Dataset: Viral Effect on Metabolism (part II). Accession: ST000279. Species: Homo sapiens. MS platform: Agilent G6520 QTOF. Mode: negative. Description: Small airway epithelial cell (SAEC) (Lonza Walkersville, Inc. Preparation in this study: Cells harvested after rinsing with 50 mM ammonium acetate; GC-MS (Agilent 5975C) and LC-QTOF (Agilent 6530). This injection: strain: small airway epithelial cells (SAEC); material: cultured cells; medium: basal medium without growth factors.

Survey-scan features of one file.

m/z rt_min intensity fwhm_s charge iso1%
516.294 12.05 1.7e3 8 - -
321.205 12.05 1.3e3 35 - -
415.266 12.05 1.2e3 40 - -
419.243 12.07 1.5e3 20 - -
195.036 12.07 1.4e3 14 - -
405.317 12.07 1.2e3 80 - -
221.029 12.07 1.1e3 17 - -
327.014 12.10 1.5e3 32 - -
271.026 12.12 2.4e3 121 - -
583.352 12.12 2.0e3 53 - -
495.279 12.12 1.3e3 11 - -
545.300 12.12 1.2e3 42 - -
215.035 12.12 1.2e3 5 - -
647.365 12.12 1.1e3 16 - -
491.281 12.13 1.4e3 10 - -
383.120 12.13 1.2e3 55 - -
663.356 12.15 2.4e3 9 - -
460.298 12.15 2.1e3 6 - -
174.960 12.15 1.8e3 9 - -
420.254 12.15 1.5e3 16 - -
361.191 12.15 1.3e3 23 - -
312.988 12.15 1.3e3 36 - -
502.340 12.15 1.1e3 15 - -
263.044 12.17 2.0e3 48 - -
516.282 12.17 1.7e3 13 - -
505.273 12.17 1.4e3 26 - -
431.175 12.17 1.2e3 8 - -
286.100 12.18 1.9e3 7 - -
211.065 12.18 1.8e3 68 - -
600.376 12.18 1.3e3 43 - -
504.281 12.18 1.2e3 7 - -
266.151 12.20 2.0e3 164 - -
501.273 12.20 1.7e3 10 - -
499.282 12.20 1.6e3 68 - -
563.349 12.20 1.4e3 41 - -
195.039 12.20 1.3e3 11 - -
471.267 12.22 2.0e3 81 - -
287.223 12.22 1.4e3 13 - -
500.271 12.22 1.4e3 9 - -
423.095 12.22 1.2e3 54 - -
431.273 12.22 1.2e3 24 - -
317.094 12.23 1.5e3 52 - -
529.287 12.25 2.4e3 261 - -
636.359 12.25 1.5e3 178 - -
505.276 12.25 1.4e3 12 - -
309.082 12.25 1.2e3 10 - -
477.305 12.27 1.1e3 11 - -
490.288 12.28 1.9e3 19 - -
420.249 12.28 1.6e3 25 - -
531.284 12.28 1.6e3 17 - -
530.296 12.28 1.5e3 14 - -
450.303 12.28 1.4e3 8 - -
650.414 12.28 1.3e3 46 - -
390.132 12.28 1.1e3 50 - -
180.992 12.32 2.0e3 103 - -
485.278 12.32 1.2e3 26 - -
431.275 12.32 1.2e3 7 - -
574.314 12.32 1.1e3 67 - -
359.199 12.32 1.1e3 25 - -
330.983 12.33 2.0e3 36 - -
495.275 12.33 1.3e3 11 - -
423.327 12.35 1.5e3 12 - -
505.284 12.35 1.2e3 9 - -
423.274 12.35 1.2e3 12 - -
444.250 12.37 1.9e3 12 - -
369.099 12.37 1.4e3 30 - -
132.014 12.37 1.1e3 111 - -
538.324 12.38 1.6e3 77 - -
477.313 12.38 1.5e3 28 - -
564.343 12.38 1.5e3 87 - -
210.916 12.38 1.3e3 88 - -
455.119 12.38 1.2e3 61 - -
377.192 12.38 1.2e3 45 - -
306.151 12.38 1.1e3 61 - -
502.252 12.40 2.3e3 125 - -
446.255 12.40 1.6e3 22 - -
276.221 12.40 1.4e3 68 - -
542.303 12.40 1.1e3 16 - -
286.101 12.42 2.2e3 72 - -
563.352 12.42 1.6e3 97 - -
537.333 12.42 1.6e3 30 - -
664.346 12.42 1.4e3 51 - -
261.058 12.42 1.4e3 43 - -
518.298 12.42 1.2e3 13 - -
217.006 12.43 1.5e3 6 - -
446.263 12.45 1.9e3 11 - -
430.249 12.45 1.4e3 36 - -
287.227 12.45 1.3e3 11 - -
201.025 12.45 1.1e3 19 - -
556.322 12.47 1.6e3 43 - -
468.258 12.47 1.1e3 15 - -
217.100 12.47 1.1e3 52 - -
445.269 12.50 1.7e3 21 - -
431.179 12.50 1.3e3 18 - -
334.144 12.52 2.1e3 161 - -
494.292 12.52 1.5e3 12 - -
337.232 12.52 1.2e3 10 - -
297.207 12.52 1.1e3 19 - -
171.137 12.53 2.2e3 4 - -
516.290 12.53 1.6e3 35 - -
419.247 12.53 1.6e3 13 - -
195.041 12.53 1.4e3 10 - -
495.280 12.53 1.4e3 27 - -
519.292 12.53 1.3e3 39 - -
623.362 12.53 1.2e3 88 - -
263.042 12.55 2.2e3 37 - -
263.105 12.55 1.9e3 84 - -
406.248 12.55 1.8e3 50 - -
664.358 12.55 1.4e3 15 - -
287.042 12.55 1.2e3 24 - -
610.353 12.55 1.2e3 54 - -
619.337 12.55 1.1e3 73 - -
369.097 12.55 1.1e3 20 - -
277.055 12.57 1.7e3 39 - -
486.258 12.57 1.6e3 47 - -
531.289 12.57 1.6e3 39 - -
504.283 12.57 1.4e3 11 - -
505.273 12.57 1.4e3 7 - -
490.285 12.58 2.0e3 6 - -
505.280 12.58 1.6e3 14 - -
235.111 12.58 1.4e3 76 - -
499.285 12.58 1.3e3 14 - -
557.320 12.58 1.2e3 37 - -
280.984 12.60 2.0e3 56 - -
530.294 12.60 1.6e3 9 - -
665.346 12.60 1.3e3 21 - -
436.279 12.60 1.2e3 7 - -
583.350 12.62 2.4e3 74 - -
230.993 12.62 2.1e3 31 - -
415.270 12.62 1.4e3 30 - -
500.265 12.62 1.2e3 28 - -
647.360 12.62 1.2e3 59 - -
620.324 12.62 1.1e3 23 - -
494.281 12.63 1.3e3 27 - -
566.312 12.63 1.1e3 26 - -
230.989 12.65 2.2e3 7 - -
502.342 12.65 1.4e3 19 - -
307.016 12.65 1.3e3 48 - -
491.279 12.67 1.5e3 26 - -
423.311 12.67 1.4e3 14 - -
436.284 12.67 1.3e3 17 - -
756.455 12.67 1.3e3 22 - -
499.279 12.67 1.3e3 5 - -
555.303 12.67 1.2e3 12 - -
254.025 12.68 1.6e3 136 - -
405.318 12.68 1.2e3 21 - -
625.395 12.70 1.8e3 70 - -
501.270 12.70 1.8e3 65 - -
530.303 12.70 1.6e3 44 - -
539.314 12.70 1.1e3 9 - -
360.148 12.70 1.1e3 9 - -
347.089 12.70 1.1e3 18 - -
178.984 12.72 1.4e3 91 - -
377.187 12.72 1.3e3 13 - -
639.337 12.72 1.2e3 18 - -
542.296 12.72 1.1e3 12 - -
619.332 12.73 1.3e3 17 - -
361.189 12.73 1.3e3 31 - -
289.121 12.73 1.2e3 8 - -
262.075 12.75 2.1e3 96 - -
445.281 12.77 2.2e3 12 - -
444.247 12.77 2.1e3 61 - -
511.300 12.77 1.9e3 25 - -
321.202 12.77 1.2e3 22 - -
460.299 12.78 2.3e3 17 - -
419.252 12.78 1.6e3 8 - -
294.179 12.78 1.1e3 16 - -
341.031 12.78 1.1e3 33 - -
286.048 12.80 1.7e3 48 - -
263.101 12.80 1.7e3 13 - -
537.326 12.80 1.3e3 18 - -
495.274 12.80 1.3e3 14 - -
431.180 12.80 1.2e3 37 - -
590.350 12.80 1.2e3 62 - -
330.987 12.82 1.9e3 19 - -
430.248 12.82 1.5e3 25 - -
377.194 12.82 1.3e3 15 - -
532.303 12.82 1.1e3 7 - -
516.292 12.83 1.7e3 71 - -
337.231 12.83 1.3e3 20 - -
662.371 12.85 2.0e3 115 - -
248.050 12.85 1.6e3 16 - -
531.292 12.85 1.5e3 27 - -
420.249 12.85 1.4e3 7 - -
504.282 12.85 1.4e3 10 - -
309.083 12.85 1.3e3 11 - -
429.260 12.85 1.3e3 11 - -
545.298 12.85 1.1e3 12 - -
494.295 12.87 1.3e3 14 - -
584.340 12.87 1.3e3 29 - -
541.298 12.87 1.2e3 6 - -
610.350 12.87 1.1e3 17 1 63
194.056 12.87 1.1e3 4 - -
490.288 12.88 1.8e3 8 - -
446.260 12.88 1.8e3 25 - -
477.317 12.88 1.6e3 31 - -
498.272 12.88 1.3e3 28 - -
544.299 12.88 1.2e3 7 - -
423.271 12.90 1.3e3 10 - -
505.282 12.92 1.4e3 28 - -
